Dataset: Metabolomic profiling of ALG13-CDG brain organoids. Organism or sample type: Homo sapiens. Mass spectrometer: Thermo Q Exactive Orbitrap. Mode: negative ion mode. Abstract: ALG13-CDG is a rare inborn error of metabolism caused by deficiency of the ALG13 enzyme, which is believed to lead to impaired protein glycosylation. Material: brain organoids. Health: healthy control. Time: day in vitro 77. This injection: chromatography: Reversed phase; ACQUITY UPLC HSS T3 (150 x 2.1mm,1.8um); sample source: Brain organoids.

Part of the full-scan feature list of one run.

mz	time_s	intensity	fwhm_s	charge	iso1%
297.190	1627	5.5e5	14	-	-
180.103	1627	4.2e5	18	-	-
278.176	1629	8.4e6	11	1	18
237.137	1629	2.4e6	12	1	14
305.208	1629	2.0e6	18	1	14
399.286	1629	1.3e6	15	-	-
252.197	1629	1.1e6	17	-	-
366.301	1629	1.1e6	13	-	-
387.257	1629	5.1e5	29	-	-
212.202	1630	7.3e5	10	-	-
168.103	1630	6.0e5	59	-	-
222.114	1630	4.4e5	16	-	-
246.190	1630	8.8e5	18	-	-
385.226	1630	5.7e5	14	-	-
349.249	1631	1.3e7	16	1	21
334.238	1631	7.4e6	11	1	22
354.228	1631	5.0e6	17	1	19
408.309	1631	2.7e6	11	1	21
653.620	1631	1.8e6	7	1	38
436.310	1631	4.5e5	11	-	-
386.254	1632	1.9e6	34	-	-
447.134	1632	1.1e6	9	1	26
422.294	1632	7.0e5	11	-	-
607.506	1632	5.0e5	9	-	-
352.212	1632	4.2e5	120	-	-
435.286	1633	2.9e6	10	1	27
386.327	1633	1.1e6	10	1	22
293.223	1633	8.4e5	18	-	-
485.433	1633	6.9e5	11	1	32
316.168	1633	5.1e5	15	-	-
316.212	1634	1.1e6	15	-	-
326.316	1634	5.6e5	10	-	-
251.152	1634	2.9e6	11	1	14
169.123	1634	1.1e6	20	-	-
325.158	1634	1.0e6	8	-	-
227.213	1635	1.1e6	11	-	-
329.244	1636	3.8e6	10	1	18
323.186	1636	1.3e6	12	1	21
375.278	1637	3.8e6	15	-	-
666.615	1637	1.6e6	9	1	47
377.275	1637	1.2e6	16	1	23
385.307	1637	1.1e6	18	-	-
364.260	1637	7.2e5	13	-	-
426.322	1637	6.5e5	14	-	-
213.197	1638	6.3e5	14	-	-
376.281	1638	8.1e5	16	-	-
410.254	1638	6.9e5	59	-	-
267.208	1638	6.1e5	12	-	-
283.202	1638	4.5e5	21	-	-
73.030	1639	2.5e6	26	-	-
238.181	1639	1.5e6	13	1	19
427.354	1639	4.1e5	25	-	-
190.124	1640	9.7e5	14	-	-
234.150	1640	9.4e5	16	-	-
595.506	1640	5.2e5	7	-	-
328.212	1640	5.1e6	13	1	18
495.344	1641	5.7e5	17	-	-
224.166	1641	5.8e6	16	1	14
252.160	1641	2.0e6	21	1	15
609.522	1641	1.8e6	6	1	36
270.207	1642	5.0e6	18	-	-
330.228	1642	3.7e6	27	1	18
320.181	1642	7.3e5	13	-	-
339.301	1642	2.4e6	18	1	22
370.223	1642	9.3e5	20	-	-
283.110	1643	1.0e6	9	-	-
566.455	1643	4.6e5	21	-	-
299.233	1644	3.3e6	20	1	17
318.183	1644	2.3e6	13	-	-
271.211	1644	7.8e5	19	-	-
312.179	1644	3.2e6	11	1	15
126.129	1644	2.8e6	10	1	8
570.486	1644	1.8e6	7	1	35
396.323	1644	6.3e5	14	-	-
461.360	1644	5.3e5	6	-	-
513.392	1645	3.5e6	8	1	32
329.208	1645	8.0e5	13	-	-
499.375	1645	8.0e5	8	1	28
389.301	1645	6.0e5	10	-	-
501.391	1645	5.2e5	9	-	-
326.164	1645	4.9e5	10	-	-
494.397	1645	4.9e5	10	-	-
509.360	1646	2.5e6	14	1	33
314.197	1646	1.4e6	17	1	17
394.332	1646	4.4e5	13	-	-
360.238	1648	7.3e5	16	-	-
511.376	1648	5.5e5	12	-	-
444.308	1648	5.0e5	16	-	-
362.280	1648	1.3e6	12	1	23
222.150	1648	1.3e6	40	-	-
226.181	1648	7.8e5	34	-	-
290.176	1649	1.7e6	10	1	19
285.116	1649	5.5e5	9	-	-
250.181	1650	9.9e5	18	-	-
361.249	1650	4.5e5	15	-	-
328.249	1650	1.7e6	20	1	21
420.323	1650	5.0e5	14	-	-
254.212	1652	1.9e6	12	1	14
451.281	1652	4.2e5	26	-	-
315.265	1652	5.1e5	28	-	-
193.123	1653	3.8e6	14	1	14
314.233	1653	2.2e6	14	1	20
348.217	1653	1.2e6	12	1	18
206.155	1654	1.2e7	13	1	14
337.285	1654	4.1e6	13	1	21
313.249	1655	1.2e6	12	1	16
381.275	1656	8.6e6	10	1	23
297.218	1656	2.8e6	22	1	19
287.222	1656	8.9e5	16	-	-
323.270	1656	4.7e5	26	-	-
130.944	1657	1.6e7	6	-	-
292.191	1657	2.3e6	11	1	21
317.199	1657	1.3e6	11	1	16
508.376	1657	1.1e6	9	1	32
293.187	1657	6.7e5	17	-	-
341.244	1657	1.6e7	12	1	19
281.223	1657	8.1e6	12	1	17
343.259	1657	3.5e6	15	1	19
169.048	1657	1.1e6	274	-	-
362.244	1657	5.4e5	11	-	-
277.180	1659	2.0e6	11	1	20
294.207	1659	1.6e6	14	1	18
327.228	1659	1.1e6	14	-	-
321.254	1660	1.1e6	12	1	22
357.311	1660	5.1e5	16	-	-
608.538	1661	4.2e5	10	-	-
394.260	1662	2.9e6	13	1	24
316.249	1662	2.0e6	12	1	20
437.338	1662	1.4e6	16	1	28
345.239	1662	5.7e5	14	-	-
271.191	1663	4.3e5	13	-	-
283.191	1663	7.3e5	12	-	-
256.192	1663	4.5e5	16	-	-
279.207	1664	1.2e6	16	-	-
408.309	1664	1.1e6	14	1	23
564.439	1664	1.0e6	6	1	38
395.364	1664	5.9e5	18	-	-
421.270	1664	5.5e5	15	-	-
366.228	1664	5.1e5	132	-	-
609.522	1664	4.6e5	12	-	-
73.030	1664	2.6e6	8	-	-
614.483	1664	5.9e5	10	1	41
212.166	1665	2.8e6	14	1	13
364.209	1665	2.2e6	10	1	20
579.511	1665	5.9e5	9	-	-
565.423	1665	2.0e6	7	1	34
277.144	1665	1.8e6	37	1	19
192.139	1666	7.7e6	14	1	13
279.244	1666	2.1e6	13	1	20
268.155	1666	6.1e5	17	-	-
338.233	1667	5.6e6	12	1	19
337.249	1667	2.1e6	15	1	23
249.153	1667	4.6e5	17	-	-
698.376	1667	4.5e5	14	-	-
358.259	1667	2.6e6	13	1	21
172.134	1667	2.3e6	13	1	8
273.226	1667	4.2e5	14	-	-
409.343	1668	1.0e7	13	1	25
256.228	1668	1.3e6	17	1	16
248.080	1668	1.0e6	14	2	25
239.165	1668	5.5e5	11	-	-
250.145	1669	7.8e5	16	-	-
272.223	1669	2.5e6	15	-	-
295.239	1669	9.9e5	22	1	21
497.167	1670	1.5e6	15	-	-
373.270	1670	8.2e5	31	-	-
332.186	1671	1.4e6	16	1	22
371.327	1671	6.7e5	17	-	-
294.218	1671	6.9e5	11	-	-
307.202	1671	6.1e5	12	-	-
426.322	1671	5.5e5	14	-	-
408.239	1671	4.3e5	25	-	-
284.214	1672	6.5e5	4	-	-
397.270	1672	8.6e5	46	-	-
73.030	1673	2.4e6	385	-	-
288.218	1674	6.9e5	11	-	-
396.275	1674	1.6e6	25	1	23
98.061	1675	4.5e5	36	-	-
335.270	1675	1.0e6	36	1	19
427.318	1675	8.7e5	23	-	-
366.264	1675	6.0e5	12	-	-
294.243	1676	7.1e5	13	-	-
445.200	1676	5.6e5	10	-	-
498.355	1676	4.5e5	10	-	-
395.291	1677	3.0e6	20	1	24
437.302	1677	1.1e6	20	1	27
484.412	1678	7.5e5	12	1	33
277.228	1679	4.4e5	13	-	-
363.264	1679	6.9e5	26	-	-
439.281	1679	4.6e5	19	-	-
401.280	1679	4.1e5	35	-	-
308.223	1680	2.7e6	13	1	18
383.327	1681	8.4e5	13	1	27
103.040	1682	5.7e6	20	1	4
343.259	1682	5.5e6	12	-	-
283.239	1682	2.9e6	13	1	19
360.238	1682	7.2e5	18	-	-
323.233	1683	3.5e6	12	1	22
383.255	1683	2.2e6	13	1	22
302.233	1683	5.8e5	11	-	-
